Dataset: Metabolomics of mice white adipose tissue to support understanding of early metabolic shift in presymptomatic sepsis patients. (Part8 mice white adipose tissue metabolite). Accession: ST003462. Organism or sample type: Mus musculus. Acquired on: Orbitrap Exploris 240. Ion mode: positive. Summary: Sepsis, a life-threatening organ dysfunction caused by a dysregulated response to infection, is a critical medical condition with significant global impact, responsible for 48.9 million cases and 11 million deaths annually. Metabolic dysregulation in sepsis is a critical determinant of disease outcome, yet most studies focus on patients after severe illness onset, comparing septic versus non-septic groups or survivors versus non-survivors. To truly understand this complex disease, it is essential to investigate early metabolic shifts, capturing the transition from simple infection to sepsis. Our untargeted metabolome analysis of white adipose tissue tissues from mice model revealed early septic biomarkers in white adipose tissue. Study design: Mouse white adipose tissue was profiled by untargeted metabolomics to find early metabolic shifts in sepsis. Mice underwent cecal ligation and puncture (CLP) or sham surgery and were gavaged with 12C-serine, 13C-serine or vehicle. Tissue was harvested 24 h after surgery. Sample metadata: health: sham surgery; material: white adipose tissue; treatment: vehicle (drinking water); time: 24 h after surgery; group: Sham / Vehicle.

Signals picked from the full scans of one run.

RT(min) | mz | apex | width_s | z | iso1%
7.81 | 219.138 | 1.2e6 | 3 | - | -
7.82 | 223.064 | 2.7e7 | 3 | - | -
7.82 | 87.080 | 2.4e7 | 9 | - | -
7.82 | 263.056 | 3.8e6 | 3 | - | -
7.82 | 224.063 | 3.6e6 | 3 | - | -
7.82 | 235.133 | 3.1e6 | 10 | - | -
7.82 | 225.061 | 3.0e6 | 3 | - | -
7.82 | 225.043 | 1.1e6 | 3 | - | -
7.83 | 448.218 | 2.1e6 | 3 | - | -
7.84 | 265.104 | 1.1e6 | 3 | - | -
7.87 | 158.154 | 4.7e6 | 3 | 1 | 11
7.88 | 87.080 | 2.6e7 | 3 | - | -
7.89 | 327.008 | 1.7e7 | 3 | 1 | 10
7.89 | 251.000 | 5.9e6 | 3 | 1 | 7
7.89 | 331.002 | 5.5e6 | 3 | 1 | 10
7.89 | 174.992 | 1.6e6 | 3 | - | -
7.89 | 534.255 | 1.1e6 | 3 | - | -
7.91 | 393.286 | 9.6e6 | 3 | 1 | 21
7.91 | 376.259 | 3.2e6 | 3 | 1 | 24
7.92 | 87.080 | 2.7e7 | 3 | - | -
7.92 | 189.073 | 1.2e6 | 89 | - | -
7.93 | 73.065 | 8.1e6 | 38 | - | -
7.96 | 225.149 | 2.6e6 | 3 | 1 | 15
7.98 | 83.086 | 5.7e6 | 3 | 1 | 5
7.98 | 239.162 | 5.7e6 | 3 | 1 | 13
7.98 | 199.169 | 4.8e6 | 3 | 1 | 14
7.98 | 81.070 | 1.4e6 | 3 | - | -
7.98 | 139.148 | 1.3e6 | 3 | - | -
8.00 | 339.345 | 2.3e6 | 20 | - | -
8.01 | 209.154 | 1.6e6 | 3 | - | -
8.01 | 225.196 | 1.3e6 | 3 | - | -
8.02 | 360.324 | 2.7e6 | 22 | 1 | 24
8.03 | 274.274 | 3.0e7 | 3 | 1 | 17
8.04 | 72.081 | 5.1e6 | 65 | - | -
8.05 | 338.342 | 9.5e6 | 20 | - | -
8.07 | 87.080 | 3.0e7 | 10 | 1 | 5
8.07 | 415.212 | 2.1e7 | 3 | 1 | 26
8.07 | 432.238 | 1.2e7 | 3 | 1 | 26
8.08 | 249.206 | 1.7e6 | 4 | 1 | 16
8.10 | 219.138 | 3.0e6 | 4 | 1 | 16
